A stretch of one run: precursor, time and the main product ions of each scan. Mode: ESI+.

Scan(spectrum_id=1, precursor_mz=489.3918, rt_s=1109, mass_to_charge=[173.067, 208.108, 255.760, 279.116, 291.316, 295.123, 295.193, 305.123, 313.017, 361.028, 374.829, 426.340, 427.347, 444.348, 445.354, 446.353, 451.061, 472.410], y=[6, 6, 6, 5, 6, 6, 5, 5, 5, 6, 5, 8, 5, 100, 31, 35, 6, 5])

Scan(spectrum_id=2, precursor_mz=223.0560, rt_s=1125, mass_to_charge=[130.134, 132.959, 147.080, 149.028, 174.972, 180.980, 189.054, 190.997, 207.033, 209.007, 210.010], y=[60, 40, 48, 45, 47, 37, 41, 91, 100, 91, 52])

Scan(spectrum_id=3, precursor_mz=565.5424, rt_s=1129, mass_to_charge=[137.095, 182.951, 245.117, 263.083, 281.245, 281.295, 282.282, 297.065, 299.307, 308.128, 309.326, 310.309, 311.323, 333.931, 430.203, 477.200, 521.217, 563.377], y=[14, 7, 9, 7, 7, 25, 100, 8, 13, 7, 8, 75, 14, 8, 11, 7, 8, 9])

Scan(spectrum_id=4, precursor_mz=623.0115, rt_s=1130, mass_to_charge=[287.945, 289.942, 291.936, 331.954, 351.960, 353.956, 373.964, 393.971, 413.980, 415.971, 455.985, 457.982, 475.992, 477.990, 540.007, 541.006, 558.015, 559.020], y=[6, 9, 6, 11, 7, 7, 6, 24, 13, 13, 21, 7, 26, 35, 100, 13, 35, 5])

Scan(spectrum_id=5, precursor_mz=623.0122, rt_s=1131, mass_to_charge=[269.937, 287.946, 289.946, 290.926, 291.935, 329.957, 331.954, 351.961, 353.954, 393.971, 413.976, 415.974, 455.988, 475.993, 477.989, 540.005, 541.009, 558.017], y=[6, 6, 5, 5, 5, 6, 14, 10, 7, 26, 13, 13, 21, 26, 42, 100, 12, 38])

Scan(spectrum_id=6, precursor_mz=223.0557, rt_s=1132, mass_to_charge=[121.102, 127.043, 137.028, 144.093, 163.074, 165.022, 169.038, 170.034, 180.977, 191.001, 207.030, 208.024, 209.010, 210.005, 212.965], y=[21, 14, 13, 13, 25, 11, 14, 14, 14, 36, 45, 26, 100, 13, 11])

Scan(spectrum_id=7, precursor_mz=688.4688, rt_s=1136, mass_to_charge=[95.086, 121.102, 181.084, 188.107, 196.122, 221.118, 227.966, 235.091, 237.221, 280.261, 311.257, 312.255, 357.144, 365.148, 365.859, 547.473, 548.488, 549.474], y=[8, 13, 10, 7, 8, 11, 7, 7, 17, 9, 15, 8, 8, 7, 8, 100, 24, 8])

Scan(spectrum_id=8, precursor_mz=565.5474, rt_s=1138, mass_to_charge=[118.088, 123.079, 173.080, 268.189, 281.290, 282.278, 283.280, 299.302, 309.325, 310.313, 310.373, 311.310, 327.338, 328.345, 477.206, 520.296, 521.196, 548.325], y=[5, 9, 5, 4, 9, 100, 10, 9, 6, 70, 4, 24, 14, 5, 9, 6, 5, 5])

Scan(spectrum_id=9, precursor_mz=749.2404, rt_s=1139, mass_to_charge=[121.068, 139.073, 142.123, 162.064, 179.109, 181.202, 235.131, 279.116, 283.120, 339.061, 339.726, 341.216, 450.229, 569.277, 659.279, 660.257, 661.267, 743.078], y=[38, 38, 33, 36, 36, 50, 41, 56, 34, 38, 37, 38, 38, 40, 100, 35, 39, 45])

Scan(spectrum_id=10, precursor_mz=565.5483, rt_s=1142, mass_to_charge=[162.999, 192.140, 194.996, 230.131, 237.116, 245.074, 269.174, 281.292, 282.280, 283.280, 299.304, 305.137, 309.328, 310.312, 311.312, 327.336, 477.212, 521.215], y=[4, 4, 4, 5, 4, 4, 4, 14, 100, 9, 10, 4, 23, 81, 19, 18, 5, 4])

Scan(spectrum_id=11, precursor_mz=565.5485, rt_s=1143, mass_to_charge=[111.080, 122.109, 127.113, 229.046, 249.154, 281.202, 281.296, 282.278, 283.279, 299.304, 303.053, 309.326, 310.308, 311.316, 317.169, 327.337, 328.344, 359.006], y=[4, 3, 4, 3, 3, 5, 27, 100, 25, 10, 4, 16, 79, 24, 4, 12, 6, 4])

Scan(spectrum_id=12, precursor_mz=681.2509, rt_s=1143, mass_to_charge=[101.061, 120.966, 125.059, 134.104, 195.101, 207.137, 230.152, 252.158, 263.125, 307.114, 379.206, 545.287, 591.273, 592.290, 635.259, 636.266, 641.505, 679.476], y=[41, 33, 30, 27, 33, 30, 27, 32, 29, 29, 36, 53, 100, 69, 69, 27, 32, 28])

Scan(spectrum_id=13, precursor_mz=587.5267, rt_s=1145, mass_to_charge=[123.044, 168.159, 169.119, 207.094, 221.080, 223.144, 238.113, 291.052, 311.073, 323.144, 343.702, 387.228, 411.974, 414.187, 424.122, 441.212, 525.148, 558.015], y=[100, 55, 47, 51, 46, 43, 57, 56, 62, 46, 62, 46, 49, 46, 57, 46, 51, 60])

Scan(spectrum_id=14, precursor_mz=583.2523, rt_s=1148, mass_to_charge=[115.074, 137.064, 173.074, 177.089, 195.139, 209.075, 249.160, 257.002, 266.166, 298.276, 301.009, 309.197, 325.215, 471.821, 521.298, 539.210, 558.019, 581.295], y=[74, 31, 32, 34, 31, 28, 28, 27, 35, 35, 27, 29, 35, 32, 31, 33, 100, 44])

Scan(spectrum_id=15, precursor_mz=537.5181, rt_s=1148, mass_to_charge=[99.045, 123.010, 173.075, 205.136, 230.142, 243.137, 254.246, 281.298, 282.279, 283.024, 283.283, 286.041, 299.304, 310.306, 345.030, 373.162, 377.267, 399.929], y=[5, 5, 4, 4, 4, 4, 7, 15, 100, 8, 21, 5, 10, 10, 5, 5, 4, 4])

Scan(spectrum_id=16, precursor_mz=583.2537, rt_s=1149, mass_to_charge=[103.122, 175.101, 186.127, 193.086, 206.890, 209.069, 251.892, 255.113, 289.015, 292.250, 296.291, 297.140, 303.113, 308.146, 310.282, 317.207, 513.180, 536.280], y=[75, 58, 74, 55, 61, 55, 55, 56, 73, 69, 95, 66, 93, 58, 58, 100, 61, 64])

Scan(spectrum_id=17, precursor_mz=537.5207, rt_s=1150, mass_to_charge=[99.076, 123.116, 181.085, 237.110, 254.245, 263.118, 267.133, 270.995, 281.292, 282.278, 283.282, 284.283, 286.042, 299.301, 310.315, 319.191, 343.238, 535.316], y=[3, 4, 5, 3, 6, 3, 3, 4, 19, 100, 13, 4, 4, 14, 5, 4, 3, 4])

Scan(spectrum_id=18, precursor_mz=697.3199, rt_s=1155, mass_to_charge=[124.081, 150.067, 153.089, 181.087, 187.111, 200.034, 252.191, 259.150, 263.114, 337.194, 338.170, 347.268, 381.189, 483.173, 559.523, 682.195, 694.328, 695.330], y=[66, 65, 66, 61, 87, 67, 67, 61, 63, 83, 64, 64, 100, 82, 79, 62, 68, 75])

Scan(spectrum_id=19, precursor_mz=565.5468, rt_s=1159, mass_to_charge=[123.039, 281.295, 282.279, 283.280, 299.305, 309.326, 310.310, 311.314, 327.335, 328.339], y=[3, 9, 90, 17, 17, 14, 100, 20, 19, 6])

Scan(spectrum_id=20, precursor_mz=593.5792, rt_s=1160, mass_to_charge=[97.102, 141.975, 173.057, 195.106, 263.204, 279.121, 282.281, 308.309, 309.294, 309.328, 310.309, 311.005, 311.316, 313.170, 327.339, 328.341, 350.242, 591.376], y=[7, 5, 6, 5, 4, 4, 6, 7, 4, 22, 100, 4, 25, 4, 34, 8, 4, 6])

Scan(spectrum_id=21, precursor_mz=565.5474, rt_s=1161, mass_to_charge=[281.293, 282.278, 283.279, 299.305, 309.325, 310.309, 311.314, 312.319, 327.335, 328.340], y=[18, 100, 12, 15, 20, 98, 22, 5, 17, 4])

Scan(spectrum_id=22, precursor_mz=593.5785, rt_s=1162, mass_to_charge=[115.071, 123.043, 175.117, 207.131, 249.150, 251.140, 291.203, 303.077, 309.323, 310.309, 311.312, 311.366, 314.292, 319.232, 322.322, 327.336, 360.200, 517.287], y=[5, 4, 4, 4, 3, 4, 4, 3, 7, 100, 20, 4, 5, 3, 5, 13, 4, 3])

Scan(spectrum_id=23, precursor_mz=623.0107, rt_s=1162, mass_to_charge=[125.993, 289.941, 290.922, 292.920, 329.959, 331.953, 351.959, 393.970, 395.968, 413.975, 415.970, 455.987, 457.984, 475.990, 477.988, 540.005, 541.010, 558.017], y=[6, 11, 6, 6, 9, 13, 7, 21, 6, 13, 10, 21, 7, 19, 42, 100, 15, 37])

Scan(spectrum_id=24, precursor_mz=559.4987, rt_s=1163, mass_to_charge=[97.101, 103.123, 149.133, 173.135, 198.990, 199.115, 247.134, 267.163, 277.174, 292.203, 318.302, 338.261, 356.077, 357.157, 457.400, 520.305, 522.258, 557.420], y=[77, 63, 70, 88, 83, 77, 77, 83, 100, 82, 68, 63, 64, 83, 68, 70, 98, 85])

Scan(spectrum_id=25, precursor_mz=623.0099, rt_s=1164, mass_to_charge=[287.947, 289.942, 329.957, 331.954, 351.963, 353.952, 393.972, 411.977, 413.979, 415.970, 455.984, 457.985, 475.993, 477.988, 540.006, 541.007, 558.016, 559.015], y=[7, 9, 8, 12, 7, 6, 23, 6, 14, 16, 21, 6, 26, 44, 100, 13, 32, 6])

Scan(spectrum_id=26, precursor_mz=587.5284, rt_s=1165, mass_to_charge=[109.101, 132.991, 169.091, 180.117, 193.082, 241.276, 281.126, 282.284, 313.270, 317.293, 321.234, 327.228, 334.205, 416.359, 545.278, 558.017, 585.359, 585.500], y=[35, 29, 32, 27, 27, 27, 27, 31, 30, 37, 28, 30, 27, 33, 39, 100, 33, 49])

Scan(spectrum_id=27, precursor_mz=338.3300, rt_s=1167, mass_to_charge=[97.064, 97.102, 98.060, 107.086, 112.088, 113.060, 114.090, 124.078, 127.107, 129.091, 135.119, 147.121, 184.208, 205.196, 221.230, 249.119, 279.116, 282.275], y=[54, 81, 51, 82, 56, 62, 87, 74, 58, 66, 88, 53, 58, 55, 51, 56, 71, 100])

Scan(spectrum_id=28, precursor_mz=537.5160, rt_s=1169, mass_to_charge=[281.297, 282.280, 283.031, 283.284, 284.283, 299.072, 299.308, 300.311, 310.311], y=[17, 100, 5, 24, 3, 5, 13, 6, 8])

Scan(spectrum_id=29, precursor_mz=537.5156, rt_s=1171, mass_to_charge=[255.247, 281.294, 282.278, 283.024, 283.283, 284.282, 285.053, 299.061, 299.304, 300.308, 310.309], y=[3, 14, 100, 5, 17, 3, 3, 5, 17, 5, 4])

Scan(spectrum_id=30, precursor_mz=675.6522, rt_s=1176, mass_to_charge=[114.092, 125.131, 128.104, 139.115, 149.130, 156.137, 163.151, 181.159, 184.174, 233.222, 282.278, 303.303, 304.306, 321.315, 322.322, 338.341, 339.345, 340.354], y=[8, 7, 10, 6, 7, 6, 10, 6, 7, 8, 7, 28, 14, 53, 8, 100, 27, 7])

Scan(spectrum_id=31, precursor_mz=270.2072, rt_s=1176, mass_to_charge=[98.061, 111.082, 122.100, 126.099, 140.106, 141.112, 148.089, 167.072, 167.118, 168.103, 169.109, 207.149, 224.127, 225.158, 226.162, 227.148, 230.138, 254.246], y=[10, 9, 8, 7, 19, 9, 12, 16, 14, 74, 7, 25, 8, 100, 28, 10, 10, 9])

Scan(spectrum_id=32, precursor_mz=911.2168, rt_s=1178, mass_to_charge=[103.074, 137.064, 147.102, 219.135, 223.068, 296.233, 361.089, 381.146, 434.998, 554.008, 555.016, 556.001, 587.544, 686.090, 855.567, 894.214, 909.392, 909.592], y=[9, 5, 9, 5, 5, 6, 5, 5, 5, 100, 14, 6, 5, 8, 5, 7, 7, 16])

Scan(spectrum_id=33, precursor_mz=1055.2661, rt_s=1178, mass_to_charge=[167.054, 221.084, 225.040, 239.095, 281.047, 299.058, 300.059, 301.058, 355.069, 356.068, 357.068, 359.028, 429.086, 430.090, 431.087, 503.110, 505.109, 506.102], y=[27, 25, 23, 70, 19, 79, 27, 11, 100, 33, 22, 46, 31, 17, 20, 15, 22, 12])

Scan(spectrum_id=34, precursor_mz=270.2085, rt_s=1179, mass_to_charge=[98.058, 123.111, 126.089, 140.106, 150.060, 167.116, 168.101, 169.097, 175.123, 207.148, 209.153, 225.158, 226.151], y=[12, 4, 3, 15, 4, 10, 23, 4, 4, 13, 3, 100, 13])

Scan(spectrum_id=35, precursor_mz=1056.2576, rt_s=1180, mass_to_charge=[167.055, 221.086, 225.042, 239.092, 281.046, 295.108, 299.060, 300.062, 301.054, 355.067, 356.072, 357.068, 359.032, 415.032, 429.086, 430.087, 503.108, 504.109], y=[43, 19, 25, 76, 18, 18, 72, 36, 14, 100, 24, 21, 21, 22, 52, 24, 14, 16])

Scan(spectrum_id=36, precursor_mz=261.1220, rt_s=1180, mass_to_charge=[107.085, 136.081, 137.101, 151.152, 167.071, 169.079, 171.121, 183.095, 184.094, 190.138, 190.161, 204.060], y=[70, 62, 54, 68, 100, 61, 52, 56, 46, 45, 61, 43])

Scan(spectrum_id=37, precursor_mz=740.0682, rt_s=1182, mass_to_charge=[141.056, 155.065, 163.995, 165.996, 185.077, 189.026, 200.104, 202.081, 232.991, 242.140, 243.133, 249.100, 345.240, 352.126, 359.135, 451.230, 556.004, 737.524], y=[41, 29, 23, 23, 94, 26, 30, 41, 23, 100, 30, 24, 35, 27, 23, 23, 25, 36])

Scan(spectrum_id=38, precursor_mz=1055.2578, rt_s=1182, mass_to_charge=[221.087, 225.042, 239.093, 281.051, 285.009, 299.059, 300.064, 355.070, 356.072, 357.071, 359.025, 369.115, 373.076, 415.041, 416.044, 429.089, 430.093, 503.104], y=[16, 36, 43, 18, 13, 84, 16, 100, 40, 26, 36, 18, 13, 26, 16, 59, 28, 23])

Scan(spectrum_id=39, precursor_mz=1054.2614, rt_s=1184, mass_to_charge=[167.053, 221.080, 225.043, 239.094, 281.052, 295.104, 299.060, 300.060, 313.115, 355.068, 356.069, 357.063, 359.031, 415.039, 429.086, 430.088, 489.048, 503.104], y=[27, 14, 27, 70, 14, 13, 85, 29, 15, 100, 47, 14, 35, 15, 71, 20, 13, 27])

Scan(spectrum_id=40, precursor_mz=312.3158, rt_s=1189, mass_to_charge=[95.068, 97.098, 98.081, 102.090, 113.114, 121.100, 128.110, 135.116, 146.095, 151.073, 165.129, 172.166, 182.098, 189.101, 197.076, 266.136, 268.154, 276.153], y=[45, 47, 65, 45, 45, 47, 56, 57, 46, 43, 57, 56, 51, 43, 75, 100, 90, 55])

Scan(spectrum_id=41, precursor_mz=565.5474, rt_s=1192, mass_to_charge=[281.294, 282.278, 283.281, 299.303, 300.305, 309.325, 310.309, 311.314, 327.337, 328.338], y=[15, 100, 18, 19, 3, 12, 84, 22, 12, 4])

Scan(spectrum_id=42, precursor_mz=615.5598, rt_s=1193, mass_to_charge=[161.133, 165.049, 174.137, 176.059, 183.090, 193.086, 195.101, 203.140, 204.056, 218.087, 252.954, 263.234, 316.185, 331.112, 381.176, 559.518, 613.442, 613.540], y=[29, 29, 32, 31, 34, 38, 32, 46, 33, 29, 31, 32, 39, 33, 31, 100, 35, 40])

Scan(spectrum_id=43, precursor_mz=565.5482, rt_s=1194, mass_to_charge=[281.298, 282.279, 283.283, 299.306, 300.314, 309.326, 310.309, 311.314, 327.336, 328.341], y=[12, 100, 21, 20, 3, 11, 85, 21, 15, 4])

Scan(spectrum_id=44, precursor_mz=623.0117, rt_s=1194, mass_to_charge=[204.974, 269.932, 288.935, 290.005, 290.923, 331.957, 333.944, 393.970, 413.972, 415.968, 455.987, 457.985, 475.996, 477.987, 478.995, 540.005, 541.013, 558.018], y=[7, 9, 6, 8, 6, 15, 6, 22, 13, 21, 10, 6, 18, 53, 8, 100, 14, 32])

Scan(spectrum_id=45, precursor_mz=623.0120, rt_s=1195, mass_to_charge=[125.989, 289.943, 291.936, 331.956, 349.967, 351.960, 353.952, 393.968, 413.977, 415.974, 455.985, 457.985, 475.998, 477.988, 478.994, 540.009, 541.006, 558.015], y=[9, 10, 8, 12, 7, 11, 10, 29, 19, 18, 17, 9, 19, 43, 11, 100, 14, 32])

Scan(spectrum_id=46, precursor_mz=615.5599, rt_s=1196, mass_to_charge=[123.041, 136.079, 149.039, 167.081, 181.084, 195.102, 209.119, 218.195, 255.127, 267.012, 302.203, 359.289, 391.312, 547.008, 559.516, 613.389, 613.432, 613.557], y=[50, 25, 22, 27, 33, 46, 22, 25, 25, 32, 22, 43, 25, 24, 100, 28, 69, 45])

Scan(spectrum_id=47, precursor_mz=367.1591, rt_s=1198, mass_to_charge=[137.057, 153.048, 176.031, 181.085, 222.118, 235.129, 253.146, 284.294, 285.298, 286.296, 291.162, 306.213, 307.130, 323.170, 329.093, 365.167, 365.199, 365.268], y=[8, 7, 7, 8, 7, 11, 9, 100, 16, 7, 7, 7, 7, 8, 8, 9, 10, 7])

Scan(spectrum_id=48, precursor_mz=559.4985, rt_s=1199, mass_to_charge=[132.988, 167.050, 169.054, 173.074, 175.037, 176.065, 223.061, 224.063, 226.043, 227.038, 288.008, 299.060, 301.062, 333.268, 355.079, 357.062, 524.273, 557.390], y=[48, 62, 32, 45, 37, 84, 94, 90, 77, 83, 50, 58, 34, 32, 38, 100, 33, 39])

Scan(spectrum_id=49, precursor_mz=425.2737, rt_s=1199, mass_to_charge=[121.070, 123.040, 159.102, 167.106, 179.071, 179.111, 179.147, 201.138, 223.094, 237.097, 263.041, 267.197, 298.164, 306.131, 365.289, 367.182, 382.234, 382.268], y=[35, 60, 33, 61, 38, 38, 38, 34, 45, 43, 33, 35, 100, 36, 39, 38, 71, 51])

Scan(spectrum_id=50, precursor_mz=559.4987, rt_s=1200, mass_to_charge=[131.009, 153.034, 164.996, 172.040, 173.064, 218.924, 225.069, 226.953, 227.037, 251.033, 279.159, 285.019, 301.058, 353.027, 357.070, 377.254, 501.239, 501.400], y=[81, 55, 69, 54, 81, 64, 78, 56, 100, 60, 52, 57, 74, 55, 92, 53, 64, 63])

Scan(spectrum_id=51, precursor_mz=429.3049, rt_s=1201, mass_to_charge=[119.083, 125.105, 143.009, 158.960, 163.127, 167.108, 173.078, 182.118, 211.154, 249.158, 254.024, 263.124, 299.174, 337.222, 382.231, 414.127, 427.241, 427.299], y=[20, 25, 20, 29, 20, 38, 30, 20, 19, 35, 23, 21, 23, 20, 73, 23, 39, 100])

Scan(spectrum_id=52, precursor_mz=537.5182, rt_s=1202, mass_to_charge=[206.893, 254.248, 281.292, 282.279, 283.280, 284.288, 299.305, 535.366], y=[3, 6, 14, 100, 16, 3, 14, 4])

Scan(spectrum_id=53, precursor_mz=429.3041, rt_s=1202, mass_to_charge=[123.042, 137.072, 158.960, 185.116, 195.109, 210.146, 233.974, 271.164, 296.298, 298.210, 299.177, 302.140, 321.787, 382.237, 383.233, 426.259, 427.236, 427.302], y=[28, 16, 47, 19, 18, 23, 16, 16, 18, 19, 36, 16, 17, 27, 18, 16, 20, 100])

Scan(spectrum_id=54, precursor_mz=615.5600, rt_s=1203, mass_to_charge=[140.072, 140.119, 162.017, 177.092, 181.080, 216.929, 218.920, 223.091, 251.122, 255.984, 287.145, 293.141, 300.303, 305.170, 331.979, 559.516, 560.518, 613.563], y=[46, 47, 42, 49, 63, 47, 43, 42, 84, 53, 47, 49, 48, 48, 45, 75, 95, 100])

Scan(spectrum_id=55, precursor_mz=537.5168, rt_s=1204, mass_to_charge=[176.071, 254.252, 281.293, 282.279, 283.282, 299.303, 310.308], y=[3, 3, 5, 100, 16, 16, 3])

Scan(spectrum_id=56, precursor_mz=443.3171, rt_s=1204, mass_to_charge=[131.007, 132.988, 169.002, 177.088, 199.133, 251.028, 266.128, 292.204, 295.300, 312.177, 326.167, 327.187, 359.211, 378.247, 396.256, 397.250, 427.266, 441.304], y=[31, 25, 23, 26, 39, 100, 25, 28, 24, 58, 24, 24, 22, 28, 25, 22, 34, 48])

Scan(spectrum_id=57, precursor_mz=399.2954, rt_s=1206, mass_to_charge=[103.014, 137.099, 143.083, 158.966, 188.093, 193.081, 204.056, 205.044, 206.896, 229.053, 263.049, 287.159, 291.175, 309.189, 325.129, 336.235, 337.222, 343.230], y=[60, 51, 68, 59, 53, 52, 58, 66, 80, 100, 53, 66, 75, 53, 55, 85, 68, 57])

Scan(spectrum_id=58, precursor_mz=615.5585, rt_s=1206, mass_to_charge=[116.040, 158.963, 179.099, 184.974, 197.077, 216.919, 218.918, 226.949, 226.971, 251.029, 259.131, 418.985, 497.295, 499.303, 559.514, 612.478, 613.559, 613.867], y=[33, 35, 26, 27, 25, 95, 42, 55, 31, 26, 27, 24, 23, 25, 100, 26, 65, 26])

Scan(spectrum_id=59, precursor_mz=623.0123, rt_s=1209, mass_to_charge=[147.006, 158.963, 216.922, 226.951, 351.960, 393.974, 413.976, 415.973, 455.987, 457.989, 475.990, 477.987, 478.998, 540.003, 558.019, 559.020, 620.402, 621.439], y=[13, 29, 46, 55, 15, 17, 9, 12, 29, 10, 41, 19, 11, 100, 49, 11, 17, 13])

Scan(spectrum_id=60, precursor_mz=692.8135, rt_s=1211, mass_to_charge=[117.088, 125.097, 158.963, 216.921, 218.914, 226.951, 227.955, 291.167, 352.897, 362.916, 420.878, 420.903, 435.168, 445.184, 462.259, 559.500, 571.027, 635.155], y=[9, 7, 31, 66, 32, 100, 8, 6, 18, 8, 7, 6, 6, 7, 7, 8, 7, 6])

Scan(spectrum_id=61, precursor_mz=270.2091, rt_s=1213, mass_to_charge=[98.059, 122.100, 140.109, 153.115, 167.068, 167.119, 168.100, 169.085, 179.119, 180.120, 186.125, 207.146, 208.153, 216.128, 225.161, 226.116, 226.154, 230.179], y=[19, 7, 5, 7, 10, 8, 53, 20, 9, 5, 5, 13, 5, 5, 100, 6, 26, 6])

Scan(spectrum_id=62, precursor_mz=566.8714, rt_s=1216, mass_to_charge=[158.963, 159.968, 226.951, 227.953, 281.297, 282.277, 283.283, 299.307, 309.321, 310.311, 311.313, 327.336, 328.344, 362.925], y=[42, 4, 100, 5, 7, 56, 6, 8, 17, 61, 11, 10, 4, 3])

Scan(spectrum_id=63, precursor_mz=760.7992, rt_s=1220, mass_to_charge=[158.965, 216.922, 218.918, 226.950, 284.913, 294.939, 299.062, 352.896, 354.887, 362.923, 364.008, 377.249, 420.888, 422.888, 430.913, 488.871, 691.495, 694.988], y=[20, 38, 18, 100, 5, 7, 4, 26, 5, 12, 4, 8, 15, 9, 5, 6, 5, 4])

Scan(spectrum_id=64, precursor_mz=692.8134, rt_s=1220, mass_to_charge=[98.911, 158.963, 216.921, 218.916, 226.920, 226.950, 227.949, 236.133, 240.855, 284.911, 294.936, 302.028, 352.899, 354.897, 362.929, 403.076, 420.889, 421.891], y=[3, 28, 85, 10, 5, 100, 5, 3, 3, 4, 3, 4, 19, 17, 3, 3, 9, 5])

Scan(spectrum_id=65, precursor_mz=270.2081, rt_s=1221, mass_to_charge=[97.077, 98.057, 126.091, 140.108, 167.071, 167.118, 168.045, 168.103, 169.087, 179.134, 183.115, 207.148, 224.127, 225.159, 226.145, 226.255, 230.137, 255.147], y=[6, 8, 21, 22, 11, 15, 5, 35, 12, 7, 5, 24, 7, 100, 23, 6, 6, 5])

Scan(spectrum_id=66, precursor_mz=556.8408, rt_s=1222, mass_to_charge=[123.038, 158.963, 161.127, 167.065, 176.066, 215.959, 216.922, 218.923, 219.919, 226.953, 232.895, 249.160, 303.275, 352.889, 355.068, 358.213, 553.668, 554.294], y=[11, 67, 14, 12, 13, 12, 72, 36, 12, 100, 12, 12, 15, 13, 13, 14, 12, 12])

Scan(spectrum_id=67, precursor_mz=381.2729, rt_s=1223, mass_to_charge=[112.076, 126.090, 178.087, 180.100, 206.116, 225.159, 234.111, 235.119, 236.126, 263.138, 279.171, 291.170, 292.169, 293.183, 308.192, 322.210, 336.227, 337.230], y=[13, 28, 8, 13, 17, 13, 52, 9, 13, 9, 22, 96, 10, 7, 6, 10, 100, 11])

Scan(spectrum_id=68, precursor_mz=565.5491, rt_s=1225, mass_to_charge=[131.007, 158.967, 175.033, 226.950, 281.294, 282.280, 283.282, 299.306, 300.303, 309.324, 310.310, 311.312, 312.139, 327.336, 328.339, 562.605], y=[3, 9, 4, 15, 20, 100, 20, 20, 5, 15, 91, 23, 3, 24, 4, 3])

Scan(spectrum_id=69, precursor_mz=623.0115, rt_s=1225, mass_to_charge=[226.952, 292.929, 331.956, 351.960, 352.951, 353.948, 393.970, 413.971, 415.970, 455.984, 457.981, 475.992, 477.988, 478.980, 540.005, 541.017, 558.015, 559.020], y=[4, 6, 8, 6, 5, 5, 18, 13, 8, 11, 8, 24, 28, 8, 100, 8, 17, 6])

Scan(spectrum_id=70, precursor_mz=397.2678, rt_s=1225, mass_to_charge=[130.067, 138.093, 164.993, 166.083, 193.131, 206.126, 225.160, 234.110, 260.138, 291.167, 292.188, 293.095, 336.227, 336.288, 337.224, 351.163, 357.029, 394.263], y=[6, 7, 5, 6, 6, 12, 11, 6, 6, 47, 7, 7, 100, 5, 14, 7, 5, 5])

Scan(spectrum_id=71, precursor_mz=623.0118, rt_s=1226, mass_to_charge=[216.922, 248.986, 271.932, 289.942, 290.929, 292.921, 331.955, 351.955, 393.969, 413.973, 415.974, 455.990, 457.980, 475.991, 477.990, 540.006, 541.006, 558.016], y=[10, 8, 8, 7, 9, 8, 12, 11, 32, 10, 13, 18, 16, 23, 45, 100, 11, 42])

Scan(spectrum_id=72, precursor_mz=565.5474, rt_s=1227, mass_to_charge=[181.079, 197.084, 231.055, 252.109, 266.094, 281.292, 282.278, 283.280, 297.012, 299.306, 300.315, 305.138, 309.326, 310.309, 311.312, 327.334, 328.340, 563.059], y=[4, 3, 4, 4, 3, 14, 100, 30, 3, 11, 7, 3, 17, 81, 28, 11, 4, 4])

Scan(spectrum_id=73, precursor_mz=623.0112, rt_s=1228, mass_to_charge=[269.937, 287.946, 291.940, 331.954, 351.958, 352.944, 393.968, 395.967, 413.973, 415.972, 455.984, 457.984, 475.990, 477.990, 494.000, 540.004, 541.001, 558.018], y=[7, 10, 7, 7, 8, 7, 19, 7, 12, 9, 14, 12, 31, 42, 7, 100, 12, 34])

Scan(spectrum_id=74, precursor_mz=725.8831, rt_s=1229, mass_to_charge=[201.122, 212.162, 232.933, 341.207, 555.811, 556.305, 602.849, 603.340, 632.862, 659.397, 659.893, 673.388, 673.904, 682.388, 705.983, 716.898, 717.404, 717.902], y=[31, 33, 40, 46, 100, 45, 72, 52, 28, 37, 37, 84, 39, 50, 28, 74, 37, 34])

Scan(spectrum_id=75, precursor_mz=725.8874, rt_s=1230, mass_to_charge=[184.164, 214.922, 250.938, 268.949, 512.295, 549.492, 555.805, 587.834, 602.833, 603.353, 616.847, 623.783, 659.389, 659.889, 667.420, 682.885, 705.971, 716.882], y=[78, 85, 54, 58, 57, 60, 100, 54, 95, 88, 55, 55, 52, 65, 56, 53, 83, 68])

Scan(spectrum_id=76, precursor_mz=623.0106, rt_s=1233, mass_to_charge=[287.946, 289.940, 331.954, 333.950, 351.957, 353.955, 373.968, 393.970, 413.975, 415.973, 455.987, 457.987, 475.995, 477.987, 540.005, 541.007, 558.016, 559.018], y=[7, 7, 11, 5, 9, 7, 5, 21, 16, 12, 22, 5, 20, 36, 100, 13, 32, 7])

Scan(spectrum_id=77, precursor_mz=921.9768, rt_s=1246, mass_to_charge=[175.031, 271.978, 479.571, 541.277, 577.895, 602.014, 622.037, 633.815, 641.306, 675.581, 690.664, 711.582, 782.088, 842.587], y=[52, 85, 49, 54, 49, 46, 100, 62, 51, 53, 48, 50, 47, 47])

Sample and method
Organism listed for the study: Colostethus panamansis
Instrument: maXis
Setting: ventral skin
Extract: ethyl acetate
Medium: R2A broth
Data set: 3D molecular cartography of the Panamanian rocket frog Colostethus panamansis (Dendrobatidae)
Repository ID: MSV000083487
